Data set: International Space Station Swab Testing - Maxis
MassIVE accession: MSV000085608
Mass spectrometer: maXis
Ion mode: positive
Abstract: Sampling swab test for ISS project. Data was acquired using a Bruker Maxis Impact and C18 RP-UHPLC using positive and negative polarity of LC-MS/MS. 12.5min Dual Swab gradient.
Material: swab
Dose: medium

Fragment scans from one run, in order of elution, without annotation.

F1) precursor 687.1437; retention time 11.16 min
117.091 5
380.249 7
389.255 10
409.271 11
438.291 11
438.794 6
447.297 10
467.314 8
467.816 5
496.335 9
505.339 10
525.356 6
554.378 6
563.384 6
621.426 9
667.464 6
679.467 11
680.474 5
685.444 19
687.143 999

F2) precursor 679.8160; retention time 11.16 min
117.092 472
157.105 197
175.134 376
186.125 359
233.176 197
313.202 295
331.214 195
337.105 330
342.224 182
351.227 311
365.140 728
371.242 272
380.249 763
380.752 326
389.255 661
409.270 999
409.774 313
438.293 908
438.795 558
447.300 742
467.312 924
467.814 449
468.317 210
496.334 848
496.837 389
505.339 371
525.354 438
525.862 249
554.375 313
554.880 190
563.384 250
621.429 321
676.793 665
677.127 707
677.461 682
677.798 257

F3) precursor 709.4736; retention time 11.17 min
365.140 255
366.140 46
551.334 34
663.457 46
686.810 953
687.143 999
687.477 698
687.814 379
688.146 116
688.483 63
705.824 58
706.152 145
706.493 134
706.826 51
707.163 39
707.500 42

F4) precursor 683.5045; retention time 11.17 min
117.092 599
175.134 326
186.126 310
313.201 302
331.212 249
351.227 272
371.244 328
380.250 691
380.751 346
389.256 712
409.271 844
409.774 436
429.288 256
438.293 999
438.795 577
447.295 895
448.303 221
467.312 960
467.815 519
496.335 864
496.836 459
497.338 227
505.341 746
506.344 214
525.358 533
525.859 319
526.360 203
554.376 322
554.882 210
563.384 637
583.398 251
621.424 598
622.429 220
679.469 803
680.470 306

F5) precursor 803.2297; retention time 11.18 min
99.082 10
247.830 9
342.216 12
380.251 9
389.255 15
409.266 22
409.775 13
438.288 20
447.301 10
467.314 19
467.817 11
496.332 9
496.836 19
505.347 10
525.349 24
525.850 9
554.377 19
554.881 13
563.382 8
583.404 12
583.896 9
679.475 20
686.807 25
687.144 27
687.483 10
687.811 7
688.144 8
699.984 8
728.504 7
737.518 10
738.512 9
783.553 7
783.885 10
795.555 7
796.548 7
803.229 999

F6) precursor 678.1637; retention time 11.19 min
117.092 371
157.105 222
175.134 302
186.125 238
215.144 165
233.176 172
313.202 171
331.213 183
337.107 294
351.227 348
365.139 548
371.244 226
380.249 536
380.752 216
389.255 571
409.270 820
409.773 319
429.287 185
438.292 999
438.796 385
447.298 539
448.301 195
467.313 751
467.815 391
496.336 589
496.835 321
505.341 340
525.355 436
525.857 254
545.373 142
554.377 251
554.880 190
563.380 252
583.398 225
621.429 189
661.459 140

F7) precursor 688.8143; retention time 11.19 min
686.809 862
687.144 999

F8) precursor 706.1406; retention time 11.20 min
365.139 167
495.269 41
551.331 34
607.399 65
686.808 814
687.143 999
687.478 494
687.814 180
688.146 82

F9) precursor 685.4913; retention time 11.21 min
117.092 427
175.134 315
186.124 395
233.176 251
313.201 329
331.211 256
351.229 321
371.243 308
380.249 645
389.255 697
409.270 894
409.773 320
429.288 239
438.293 956
438.795 360
447.297 980
467.314 909
467.815 513
496.335 821
496.838 386
505.339 733
525.355 634
525.859 247
554.378 430
554.876 245
563.383 612
621.428 794
679.469 999
680.472 291

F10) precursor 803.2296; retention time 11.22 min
157.124 10
175.133 8
186.127 11
351.226 8
380.247 9
380.743 7
389.253 20
409.272 10
409.776 15
438.293 26
438.792 22
439.291 8
447.295 12
467.310 24
467.813 10
496.333 33
496.838 16
506.339 8
525.356 10
554.382 21
563.368 8
583.409 15
583.901 15
612.414 8
612.929 14
621.429 7
641.951 14
670.467 7
679.475 10
686.805 34
687.144 54
687.482 28
687.809 7
783.868 8
795.555 17
803.229 999

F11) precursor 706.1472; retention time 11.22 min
365.138 152
551.331 37
686.809 966
687.143 999
687.478 588
687.813 232
688.148 80
706.155 559

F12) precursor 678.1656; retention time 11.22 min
117.092 413
157.104 215
157.124 145
175.134 352
186.125 250
233.178 195
313.200 297
331.213 264
337.108 244
342.221 144
351.228 300
351.731 187
365.139 554
371.244 259
380.248 713
380.751 275
389.255 561
409.271 893
409.773 299
438.293 948
438.796 389
447.297 591
467.313 999
467.814 386
496.336 711
496.837 435
505.341 389
525.356 490
525.858 321
554.379 398
554.883 177
563.383 184
583.402 148
583.896 146
612.422 151
621.427 239

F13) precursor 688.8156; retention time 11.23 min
686.809 863
687.143 999

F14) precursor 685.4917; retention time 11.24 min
117.092 539
175.134 402
186.125 340
313.201 314
331.211 286
351.229 308
371.246 289
380.250 746
389.255 736
409.271 991
409.773 434
438.291 864
438.794 509
447.297 999
467.313 997
467.815 428
496.334 787
496.839 379
505.341 722
525.357 638
525.858 364
554.375 497
554.879 308
563.383 665
583.399 337
621.426 864
622.430 289
679.468 943
680.471 348

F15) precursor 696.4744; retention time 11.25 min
79.054 43
117.095 40
157.124 47
175.133 42
337.110 66
351.223 60
380.255 51
387.243 42
389.256 65
400.272 51
408.262 59
429.286 47
437.790 47
438.296 79
447.303 76
448.297 43
466.300 61
467.318 39
467.816 49
495.330 40
496.318 78
525.354 43
554.384 73
563.380 74
582.398 50
583.389 39
621.424 51
661.463 46
677.448 39
680.807 67
681.139 59
692.796 77
694.496 43
696.474 999

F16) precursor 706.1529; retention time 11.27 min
365.138 139
366.142 26
686.808 757
687.143 835
687.477 474
687.812 214
688.147 102
706.155 999

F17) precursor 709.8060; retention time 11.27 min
365.140 163
686.809 775
687.143 999
687.479 683
687.814 229
688.144 107
705.829 36
706.156 394
706.490 687
706.824 660
707.160 312
707.494 125
707.827 36

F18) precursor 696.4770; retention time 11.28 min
115.076 67
175.132 43
186.124 44
331.214 47
351.235 53
371.258 34
379.240 40
380.247 46
380.748 44
408.262 68
408.758 55
409.266 62
437.284 50
438.291 43
438.797 58
447.295 78
466.294 36
466.804 45
467.314 88
487.329 40
495.325 38
496.337 78
496.833 42
505.338 51
524.849 44
533.341 40
583.399 42
612.921 37
661.456 39
679.473 57
680.810 69
681.140 56
692.806 52
693.479 88
693.572 42
696.476 999

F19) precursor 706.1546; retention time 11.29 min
365.139 64
366.143 16
409.271 12
438.290 14
467.311 14
679.466 12
686.808 355
687.144 390
687.476 209
687.812 87
688.149 20
706.155 999

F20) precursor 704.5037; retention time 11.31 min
117.092 69
175.135 38
186.126 59
351.233 47
365.139 311
380.249 56
387.243 40
389.255 73
409.269 107
438.295 114
438.794 63
447.295 87
448.301 47
467.322 62
496.335 106
496.837 47
505.335 57
525.347 40
554.871 41
563.381 48
621.424 57
679.474 67
686.809 999
687.143 925
687.479 517
687.808 256
688.145 66

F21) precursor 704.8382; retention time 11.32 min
157.123 43
175.133 71
351.229 90
365.138 353
380.249 113
389.257 116
409.769 47
437.285 62
438.291 100
438.795 52
447.296 95
448.301 48
466.806 50
467.311 77
467.816 44
496.328 62
496.833 43
505.340 49
525.355 53
525.859 51
554.375 61
563.389 109
612.412 43
679.467 90
686.810 999
687.143 772
687.479 370
687.811 128
688.145 47

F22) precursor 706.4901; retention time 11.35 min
117.092 9
175.133 5
186.124 5
351.227 6
365.139 28
366.144 6
380.248 9
389.253 10
409.273 12
438.290 13
438.794 7
447.296 13
467.315 14
467.816 6
496.333 9
496.835 11
505.339 9
525.357 6
554.379 6
563.377 9
621.424 8
679.471 11
686.810 87
687.143 78
687.477 57
687.812 24
688.146 11
706.490 999

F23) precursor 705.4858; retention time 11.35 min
117.093 30
186.126 25
351.231 28
365.138 146
366.141 30
380.250 33
389.253 60
409.272 68
409.771 32
429.290 22
438.290 84
438.795 35
447.298 71
467.311 64
467.813 32
495.325 22
496.334 90
496.835 34
505.338 48
525.353 41
525.854 33
554.374 41
563.382 22
621.422 45
679.463 67
686.810 343
687.143 367
687.477 199
687.813 69
705.484 999

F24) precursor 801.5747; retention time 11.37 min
233.174 409
313.200 319
331.208 308
342.216 378
380.247 708
389.256 460
409.268 833
409.772 500
438.286 564
438.796 519
447.293 677
467.317 779
467.812 418
496.336 827
496.837 999
505.341 485
525.356 722
525.864 398
554.379 663
554.884 813
583.399 635
583.889 336
612.415 361
642.442 440
679.476 440
686.807 796
687.140 889
687.476 547
706.152 404
706.488 663
706.831 375
737.502 469
783.875 381
795.561 587
796.560 336
799.413 327

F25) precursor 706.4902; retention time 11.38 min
117.092 8
351.228 7
365.139 16
380.249 7
380.750 5
389.253 10
409.271 10
438.292 13
447.299 10
467.312 10
467.817 6
496.334 8
496.838 6
505.340 7
554.378 6
563.381 8
621.423 6
679.468 11
686.806 47
687.142 38
687.479 23
687.813 9
706.490 999

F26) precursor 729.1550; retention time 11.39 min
337.108 32
685.439 50
686.443 44
686.806 127
687.138 96
687.478 55
687.817 37
705.489 77
705.819 67
706.155 921
706.489 999
706.824 693
707.159 400
707.490 146
707.829 40
725.593 42
725.846 34
726.587 40

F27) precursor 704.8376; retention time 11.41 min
117.092 416
175.134 441
233.176 225
313.201 271
331.212 248
351.226 318
365.138 707
371.245 261
380.247 516
380.748 305
389.253 456
409.270 751
409.772 347
438.293 921
438.794 419
447.297 735
467.312 999
467.813 342
496.334 767
496.840 378
505.337 514
525.355 544
525.861 285
554.374 365
563.382 436
583.400 260
621.426 519
679.467 708
680.468 331
686.808 637
687.142 708
687.478 320

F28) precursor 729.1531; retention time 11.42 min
687.139 31
705.810 58
706.155 858
706.490 999
706.825 730
707.157 277
707.496 125
725.502 64
725.840 40
726.602 31

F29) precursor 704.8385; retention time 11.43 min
117.091 263
175.134 220
186.125 241
351.227 246
365.139 649
371.240 217
380.250 428
380.749 273
389.254 481
409.271 926
409.770 400
438.292 999
438.793 429
447.297 689
448.298 219
467.314 870
467.815 331
496.331 781
496.839 355
505.339 485
525.352 477
525.859 381
554.374 396
563.381 617
583.398 267
583.902 211
621.424 439
679.467 682
680.475 310
686.804 529
687.141 414
687.478 227

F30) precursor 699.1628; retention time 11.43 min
115.076 157
117.092 348
175.134 308
186.124 311
233.174 300
313.201 254
342.219 192
351.228 330
371.243 252
380.249 660
380.750 324
389.253 594
400.264 164
409.269 963
409.771 391
438.290 999
438.794 392
447.295 591
467.313 811
467.815 363
496.333 634
496.838 452
505.337 371
525.355 724
525.855 273
526.361 168
554.374 422
554.877 192
563.383 234
583.398 216
621.423 245
679.467 306
696.137 588
696.474 617
696.802 435
697.139 280

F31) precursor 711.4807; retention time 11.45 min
233.174 38
365.140 164
366.139 99
367.143 48
563.377 31
686.807 477
687.143 672
687.476 330
687.810 177
688.144 94
706.823 73
707.156 200
707.490 222
707.733 43
707.827 999
708.161 407
708.495 159
708.833 33
709.503 40
711.485 479

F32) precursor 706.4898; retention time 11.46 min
365.140 7
380.247 6
389.254 6
409.270 12
409.773 5
438.293 9
447.296 11
467.312 10
467.814 6
496.333 9
505.339 7
525.358 6
563.383 6
621.424 7
679.466 9
687.142 6
706.490 999

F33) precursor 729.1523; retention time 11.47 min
706.154 819
706.490 999
706.824 697
707.158 322
707.493 102
707.829 32
725.503 76
725.836 103
726.172 76
726.505 31

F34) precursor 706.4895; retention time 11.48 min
365.137 6
380.249 7
389.254 8
409.268 11
438.291 10
447.295 9
467.312 10
496.333 9
496.834 5
505.339 7
525.356 7
554.378 6
563.379 6
621.428 6
679.466 9
706.490 999

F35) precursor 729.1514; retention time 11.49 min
706.155 765
706.490 999
706.823 671
707.157 317
707.494 116
707.826 43
725.501 103
725.837 170
726.172 88
726.504 46

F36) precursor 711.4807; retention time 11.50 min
175.134 39
337.112 33
365.135 99
366.142 76
447.298 31
505.339 39
621.423 33
661.799 35
686.810 235
687.139 273
687.475 164
687.806 54
706.494 45
706.822 103
707.157 96
707.494 311
707.828 999
708.164 424
708.495 161
708.830 36
711.484 314

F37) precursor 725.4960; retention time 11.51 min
706.155 888
706.490 999
706.823 517
707.157 229
707.494 57
725.501 459

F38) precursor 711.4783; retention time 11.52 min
175.130 37
216.921 42
365.141 88
366.141 116
367.154 35
409.272 31
438.288 32
621.425 32
622.423 30
679.468 62
686.806 153
687.139 171
687.471 100
687.810 71
688.147 34
706.497 51
706.830 81
707.157 141
707.491 438
707.824 999
708.161 534
708.492 283
708.586 34
708.838 39
711.483 425

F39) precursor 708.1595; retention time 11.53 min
706.155 850
706.489 999

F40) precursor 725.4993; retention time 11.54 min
706.154 779
706.489 999
706.825 629
707.159 254
707.490 73
725.501 674
